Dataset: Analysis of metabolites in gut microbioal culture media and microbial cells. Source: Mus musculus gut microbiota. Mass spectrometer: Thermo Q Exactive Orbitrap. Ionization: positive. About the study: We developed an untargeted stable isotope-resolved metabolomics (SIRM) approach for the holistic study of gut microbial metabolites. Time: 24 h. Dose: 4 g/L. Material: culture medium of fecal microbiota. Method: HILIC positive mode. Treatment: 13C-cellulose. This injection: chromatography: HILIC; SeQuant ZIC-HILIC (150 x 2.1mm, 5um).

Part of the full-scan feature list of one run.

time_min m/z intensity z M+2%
1.01 146.027 1.1e6 - -
1.01 86.097 6.6e5 - -
1.01 90.055 5.3e5 - -
1.01 115.087 4.7e5 - -
1.01 156.077 4.6e5 - -
1.01 133.097 4.3e5 - -
1.03 157.133 5.0e6 - -
1.03 184.180 4.8e6 - -
1.03 173.201 3.0e6 - -
1.03 73.077 2.5e6 - -
1.03 125.107 1.9e6 - -
1.03 70.066 1.8e6 - -
1.03 128.118 1.7e6 - -
1.03 118.123 1.7e6 - -
1.03 103.131 1.6e6 - -
1.03 75.094 1.4e6 - -
1.03 85.077 1.4e6 - -
1.03 144.138 1.3e6 - -
1.03 114.103 1.2e6 - -
1.03 87.092 1.2e6 - -
1.03 126.103 1.1e6 - -
1.03 88.076 9.9e5 - -
1.03 138.102 9.7e5 - -
1.03 241.030 8.0e5 - -
1.03 96.081 7.6e5 - -
1.03 152.118 7.5e5 - -
1.03 127.123 7.2e5 - -
1.03 140.118 7.2e5 - -
1.03 124.087 7.2e5 - -
1.03 112.087 6.8e5 - -
1.03 112.076 6.8e5 - -
1.03 158.117 6.7e5 - -
1.03 97.076 6.7e5 - -
1.03 151.098 5.7e5 - -
1.03 86.061 5.2e5 - -
1.03 165.113 4.8e5 - -
1.03 154.134 4.8e5 - -
1.03 130.086 4.5e5 - -
1.03 142.134 4.4e5 - -
1.06 145.170 4.1e6 - -
